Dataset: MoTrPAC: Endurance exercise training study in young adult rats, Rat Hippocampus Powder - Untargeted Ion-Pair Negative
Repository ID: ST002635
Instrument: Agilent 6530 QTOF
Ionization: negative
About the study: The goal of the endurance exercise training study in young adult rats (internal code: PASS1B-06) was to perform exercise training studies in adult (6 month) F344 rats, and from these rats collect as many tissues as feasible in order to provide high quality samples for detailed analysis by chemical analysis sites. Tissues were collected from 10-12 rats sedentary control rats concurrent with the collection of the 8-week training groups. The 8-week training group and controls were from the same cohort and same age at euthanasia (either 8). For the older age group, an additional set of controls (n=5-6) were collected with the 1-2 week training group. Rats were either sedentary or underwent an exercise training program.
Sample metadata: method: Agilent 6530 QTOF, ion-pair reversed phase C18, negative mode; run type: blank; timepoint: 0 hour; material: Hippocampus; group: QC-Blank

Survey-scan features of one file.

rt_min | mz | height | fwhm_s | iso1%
5.52 | 374.992 | 9.0e2 | 7 | -
5.52 | 59.015 | 8.8e2 | 20 | -
5.52 | 705.886 | 8.2e2 | 7 | -
5.52 | 598.961 | 7.0e2 | 5 | -
5.54 | 573.966 | 1.1e3 | 14 | -
5.54 | 817.835 | 8.9e2 | 24 | -
5.54 | 605.910 | 8.4e2 | 8 | -
5.54 | 762.896 | 7.7e2 | 12 | -
5.56 | 693.913 | 7.6e2 | 8 | -
5.56 | 708.858 | 6.8e2 | 13 | -
5.56 | 804.872 | 6.8e2 | 23 | -
5.56 | 553.937 | 6.6e2 | 6 | -
5.57 | 576.942 | 8.1e2 | 8 | -
5.57 | 682.871 | 8.1e2 | 9 | -
5.57 | 687.903 | 7.7e2 | 17 | -
5.57 | 767.800 | 7.1e2 | 9 | -
5.57 | 829.876 | 7.1e2 | 7 | -
5.59 | 362.290 | 1.6e3 | 5 | -
5.59 | 704.902 | 1.3e3 | 12 | -
5.59 | 586.936 | 1.1e3 | 23 | -
5.59 | 1038.927 | 9.4e2 | 16 | -
5.59 | 484.903 | 7.4e2 | 26 | -
5.59 | 869.861 | 6.7e2 | 10 | -
5.61 | 628.920 | 1.0e3 | 17 | -
5.61 | 546.921 | 7.7e2 | 13 | -
5.61 | 655.971 | 7.6e2 | 7 | -
5.61 | 868.847 | 7.2e2 | 8 | -
5.61 | 667.930 | 6.9e2 | 9 | -
5.62 | 433.176 | 1.2e3 | 5 | -
5.62 | 232.976 | 8.9e2 | 9 | -
5.64 | 485.033 | 1.3e3 | 6 | -
5.64 | 258.865 | 1.0e3 | 6 | -
5.66 | 533.953 | 1.1e3 | 29 | -
5.66 | 531.977 | 8.3e2 | 9 | -
5.66 | 673.943 | 8.2e2 | 8 | -
5.66 | 598.891 | 7.4e2 | 8 | -
5.67 | 664.891 | 8.3e2 | 16 | -
5.69 | 605.903 | 1.0e3 | 14 | -
5.69 | 534.923 | 8.9e2 | 8 | -
5.71 | 216.854 | 1.9e3 | 13 | -
5.71 | 747.870 | 8.5e2 | 13 | -
5.72 | 504.934 | 1.5e3 | 46 | -
5.72 | 415.979 | 9.1e2 | 27 | -
5.72 | 706.884 | 7.1e2 | 12 | -
5.72 | 582.896 | 6.7e2 | 7 | -
5.74 | 249.978 | 8.7e2 | 11 | -
5.76 | 640.878 | 9.7e2 | 10 | -
5.76 | 762.887 | 7.5e2 | 18 | -
5.77 | 211.959 | 1.2e3 | 20 | -
5.77 | 347.946 | 1.0e3 | 20 | -
5.77 | 546.919 | 8.5e2 | 9 | -
5.77 | 623.874 | 7.3e2 | 10 | -
5.81 | 474.967 | 6.8e2 | 8 | -
5.82 | 624.875 | 7.7e2 | 8 | -
5.86 | 251.973 | 1.9e3 | 24 | -
5.86 | 451.843 | 1.4e3 | 9 | -
5.86 | 464.920 | 1.2e3 | 12 | -
5.86 | 289.883 | 1.1e3 | 5 | -
5.86 | 128.950 | 1.1e3 | 4 | -
5.87 | 422.931 | 2.1e3 | 18 | -
5.87 | 541.070 | 1.9e3 | 5 | -
5.87 | 201.957 | 1.9e3 | 8 | -
5.87 | 156.944 | 1.0e3 | 4 | -
5.87 | 133.924 | 9.7e2 | 5 | -
5.87 | 544.077 | 8.7e2 | 6 | -
5.87 | 440.046 | 8.1e2 | 4 | -
5.87 | 382.915 | 8.1e2 | 15 | -
5.87 | 410.938 | 7.3e2 | 8 | -
5.87 | 232.975 | 7.0e2 | 8 | -
5.89 | 171.944 | 1.2e3 | 6 | -
5.89 | 982.029 | 9.3e2 | 8 | -
5.92 | 161.942 | 1.3e3 | 17 | -
5.92 | 362.289 | 9.9e2 | 10 | -
5.92 | 553.873 | 6.9e2 | 13 | -
5.96 | 147.899 | 1.1e3 | 4 | -
5.97 | 957.966 | 8.9e2 | 3 | -
5.97 | 61.989 | 7.2e2 | 6 | -
5.99 | 486.089 | 2.0e3 | 6 | 34
5.99 | 131.928 | 1.8e3 | 12 | -
5.99 | 345.276 | 1.3e3 | 6 | -
5.99 | 121.927 | 1.1e3 | 6 | -
6.01 | 500.103 | 2.1e3 | 5 | 52
6.01 | 131.944 | 2.0e3 | 15 | -
6.01 | 236.972 | 1.5e3 | 9 | -
6.01 | 582.169 | 1.1e3 | 5 | -
6.01 | 594.185 | 8.0e2 | 5 | -
6.02 | 114.934 | 1.2e3 | 7 | -
6.02 | 576.938 | 9.4e2 | 6 | -
6.04 | 216.854 | 2.0e3 | 8 | -
6.04 | 580.173 | 1.3e3 | 5 | -
6.04 | 258.991 | 9.6e2 | 20 | -
6.04 | 566.967 | 9.4e2 | 5 | -
6.04 | 544.929 | 7.1e2 | 8 | -
6.06 | 464.984 | 1.9e3 | 6 | -
6.06 | 558.944 | 1.6e3 | 11 | -
6.06 | 164.889 | 1.2e3 | 7 | -
6.06 | 560.942 | 1.2e3 | 10 | -
6.06 | 176.987 | 1.2e3 | 7 | -
6.06 | 624.944 | 1.1e3 | 6 | -
6.06 | 634.927 | 1.1e3 | 17 | -
6.06 | 424.000 | 1.0e3 | 11 | -
6.06 | 334.976 | 9.9e2 | 9 | -
6.06 | 408.981 | 9.9e2 | 6 | -
6.06 | 429.013 | 8.9e2 | 4 | -
6.06 | 512.926 | 7.6e2 | 6 | -
6.06 | 484.973 | 7.1e2 | 6 | -
6.06 | 161.890 | 6.9e2 | 5 | -
6.06 | 508.955 | 6.8e2 | 5 | -
6.06 | 572.987 | 6.7e2 | 8 | -
6.07 | 434.953 | 2.0e3 | 7 | -
6.07 | 482.981 | 2.0e3 | 4 | -
6.07 | 542.936 | 1.4e3 | 7 | -
6.07 | 592.939 | 1.1e3 | 6 | -
6.07 | 584.931 | 1.0e3 | 17 | -
6.07 | 636.880 | 8.1e2 | 6 | -
6.07 | 316.979 | 7.9e2 | 7 | -
6.07 | 540.924 | 7.4e2 | 6 | -
6.07 | 702.911 | 7.3e2 | 7 | -
6.07 | 588.993 | 7.2e2 | 8 | -
6.07 | 547.989 | 7.0e2 | 6 | -
6.07 | 686.902 | 6.8e2 | 6 | -
6.07 | 716.933 | 6.8e2 | 4 | -
6.09 | 518.949 | 1.9e3 | 8 | -
6.09 | 574.955 | 1.1e3 | 10 | -
6.09 | 494.932 | 1.1e3 | 7 | -
6.09 | 517.958 | 1.0e3 | 22 | -
6.09 | 162.889 | 8.1e2 | 9 | -
6.09 | 316.976 | 7.0e2 | 14 | -
6.11 | 119.035 | 9.7e2 | 7 | -
6.16 | 136.891 | 1.5e3 | 6 | -
6.19 | 581.984 | 9.8e2 | 6 | -
6.19 | 564.972 | 7.2e2 | 13 | -
6.21 | 670.979 | 1.2e3 | 11 | -
6.21 | 398.951 | 9.9e2 | 15 | -
6.21 | 223.020 | 9.2e2 | 15 | -
6.21 | 764.940 | 8.1e2 | 8 | -
6.22 | 118.926 | 1.9e3 | 4 | -
6.22 | 640.947 | 1.9e3 | 21 | -
6.22 | 704.975 | 1.5e3 | 11 | -
6.22 | 706.947 | 1.4e3 | 9 | -
6.22 | 588.007 | 1.2e3 | 8 | -
6.22 | 698.932 | 1.2e3 | 19 | -
6.22 | 255.233 | 1.1e3 | 19 | -
6.22 | 648.958 | 7.0e2 | 9 | -
6.24 | 494.933 | 1.4e3 | 6 | -
6.24 | 674.942 | 1.1e3 | 8 | -
6.24 | 658.948 | 1.1e3 | 14 | -
6.24 | 436.948 | 9.4e2 | 17 | -
6.24 | 542.948 | 9.1e2 | 7 | -
6.24 | 467.023 | 7.7e2 | 10 | -
6.24 | 352.950 | 6.8e2 | 7 | -
6.26 | 700.929 | 1.8e3 | 11 | -
6.26 | 658.926 | 1.4e3 | 10 | -
6.26 | 594.929 | 1.2e3 | 6 | -
6.26 | 392.964 | 1.0e3 | 20 | -
6.26 | 724.939 | 9.3e2 | 13 | -
6.26 | 578.906 | 9.2e2 | 6 | -
6.26 | 588.883 | 9.0e2 | 9 | -
6.26 | 382.986 | 8.9e2 | 18 | -
6.26 | 728.966 | 8.9e2 | 13 | -
6.27 | 562.984 | 1.5e3 | 18 | -
6.27 | 442.967 | 1.4e3 | 11 | -
6.27 | 642.940 | 1.2e3 | 5 | -
6.27 | 694.901 | 9.8e2 | 8 | -
6.27 | 408.983 | 9.7e2 | 13 | -
6.27 | 660.910 | 9.4e2 | 15 | -
6.27 | 484.972 | 9.1e2 | 9 | -
6.27 | 742.899 | 7.9e2 | 8 | -
6.27 | 670.887 | 7.8e2 | 9 | -
6.27 | 592.945 | 7.8e2 | 10 | -
6.27 | 708.929 | 7.6e2 | 4 | -
6.27 | 654.888 | 7.4e2 | 7 | -
6.27 | 632.877 | 6.8e2 | 7 | -
6.29 | 680.960 | 1.9e3 | 12 | 45
6.29 | 616.935 | 1.8e3 | 4 | -
6.29 | 664.961 | 1.8e3 | 12 | -
6.29 | 474.967 | 1.7e3 | 17 | -
6.29 | 722.947 | 1.7e3 | 12 | -
6.29 | 746.964 | 1.3e3 | 7 | -
6.29 | 429.015 | 1.3e3 | 10 | -
6.29 | 500.957 | 1.2e3 | 8 | -
6.29 | 782.926 | 1.2e3 | 10 | -
6.29 | 564.961 | 1.0e3 | 4 | -
6.29 | 716.928 | 1.0e3 | 10 | -
6.29 | 740.931 | 1.0e3 | 12 | -
6.29 | 476.964 | 9.8e2 | 11 | -
6.29 | 592.937 | 9.8e2 | 14 | -
6.29 | 676.919 | 9.6e2 | 6 | -
6.29 | 628.873 | 9.4e2 | 7 | -
6.29 | 828.967 | 9.0e2 | 7 | -
6.29 | 758.927 | 9.0e2 | 8 | -
6.29 | 702.914 | 7.8e2 | 7 | -
6.29 | 688.972 | 7.6e2 | 10 | -
6.31 | 216.854 | 1.7e3 | 15 | -
6.31 | 334.977 | 1.6e3 | 8 | -
6.31 | 534.923 | 1.6e3 | 6 | -
6.31 | 593.023 | 1.5e3 | 9 | -
6.31 | 305.024 | 1.5e3 | 7 | -
6.31 | 316.979 | 1.5e3 | 9 | -
6.31 | 618.919 | 1.4e3 | 18 | -
